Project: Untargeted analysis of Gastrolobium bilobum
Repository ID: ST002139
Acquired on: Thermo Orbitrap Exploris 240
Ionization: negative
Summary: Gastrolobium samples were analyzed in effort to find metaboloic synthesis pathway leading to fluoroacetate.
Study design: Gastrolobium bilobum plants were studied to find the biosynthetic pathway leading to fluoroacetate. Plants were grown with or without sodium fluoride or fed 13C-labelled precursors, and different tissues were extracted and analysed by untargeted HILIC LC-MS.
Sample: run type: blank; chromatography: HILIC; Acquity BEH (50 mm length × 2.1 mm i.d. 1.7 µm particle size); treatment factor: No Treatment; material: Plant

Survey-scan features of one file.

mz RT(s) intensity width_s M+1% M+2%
349.8673 82 1.5e5 16 - -
497.1673 82 1.1e5 1 - -
195.8552 82 8.6e4 8 - -
555.2199 82 4.1e4 1 - -
216.0876 82 3.4e4 1 - -
274.8900 82 5.2e4 6 - -
185.8453 82 4.4e4 1 - -
93.0206 83 1.7e5 3 - -
241.0722 83 6.7e4 3 - -
221.8424 83 3.9e4 4 - -
203.9367 83 3.0e4 2 - -
68.9958 83 1.1e5 1 - -
176.8174 83 5.4e4 9 - -
327.8591 83 4.9e4 7 - -
57.9757 83 2.7e4 1 - -
162.8357 83 2.6e4 1 - -
162.9779 83 3.4e4 3 - -
165.0225 83 1.1e5 25 - -
385.8319 83 3.4e4 1 - -
354.8434 83 4.8e4 2 - -
173.0042 83 4.3e4 1 - -
185.9473 83 4.0e4 2 - -
135.9710 83 2.9e4 1 - -
374.8165 83 2.6e4 1 - -
377.8133 83 3.9e4 3 - -
184.9844 83 3.9e4 2 - -
174.9560 83 3.2e4 2 - -
316.8010 83 2.6e4 1 - -
387.8425 83 7.1e4 18 - -
161.8758 83 5.3e4 10 - -
96.0204 83 4.3e4 2 - -
121.0394 83 3.0e4 1 - -
318.7372 84 4.7e4 4 - -
168.8755 84 3.4e4 2 - -
178.9041 84 3.3e4 1 - -
187.8888 84 2.7e4 1 - -
328.8281 84 4.7e4 15 - -
342.8360 84 4.1e4 6 - -
163.9857 84 4.0e4 4 - -
192.8405 84 3.5e4 1 - -
340.8363 84 1.7e5 21 - -
316.7391 84 9.0e4 3 - -
178.8152 84 9.0e4 9 - -
390.8374 84 4.9e4 4 - -
277.8766 84 4.1e4 4 - -
175.9420 84 3.9e4 1 - -
142.8966 84 2.7e4 1 - -
338.8594 84 8.7e4 13 - -
249.9422 84 4.1e4 4 - -
186.9341 84 3.6e4 2 - -
182.9842 85 1.1e5 1 - -
210.8841 85 3.7e4 2 - -
195.8946 85 3.6e4 1 - -
372.8075 85 3.4e4 1 - -
316.8743 85 2.8e4 1 - -
162.8356 85 2.7e4 1 - -
68.9957 85 1.2e5 2 - -
364.8722 85 1.0e5 11 - -
144.9775 85 4.4e4 2 - -
327.8588 85 4.4e4 1 - -
357.8797 85 4.3e4 2 - -
346.9783 85 3.4e4 2 - -
294.9821 85 3.0e4 1 - -
148.9392 85 2.9e4 1 - -
202.9288 85 3.6e4 4 - -
100.9051 85 5.0e4 1 - -
140.9861 85 4.4e4 3 - -
196.8936 85 2.9e4 2 - -
98.9719 85 4.2e4 2 - -
207.0511 86 4.7e4 3 - -
169.8340 86 4.0e4 2 - -
340.8541 86 3.9e4 2 - -
160.0378 86 3.5e4 2 - -
215.8685 86 4.4e4 2 - -
163.9289 86 4.1e4 3 - -
135.9709 86 2.6e4 1 - -
388.8414 86 9.8e4 17 - -
227.0541 86 6.9e4 3 - -
168.9810 86 4.4e4 2 - -
337.8612 86 3.6e4 2 - -
96.0203 86 3.3e4 1 - -
384.8459 86 7.6e4 6 - -
231.9373 86 6.6e4 1 - -
213.8797 86 3.4e4 1 - -
363.9728 86 3.2e4 2 - -
424.7973 86 5.0e4 5 - -
262.9760 86 4.5e4 4 - -
168.8755 86 3.9e4 4 - -
98.9068 86 8.1e4 3 - -
185.8453 86 3.8e4 1 - -
62.9854 87 3.4e4 1 - -
346.9782 87 4.1e4 1 - -
142.8967 87 3.3e4 1 - -
230.9984 87 5.0e4 5 - -
164.8322 87 4.0e4 1 - -
342.8359 87 3.9e4 1 - -
408.8231 87 1.3e5 18 - -
182.8966 87 1.5e5 26 - -
189.8534 87 4.9e4 2 - -
275.9061 87 4.4e4 6 - -
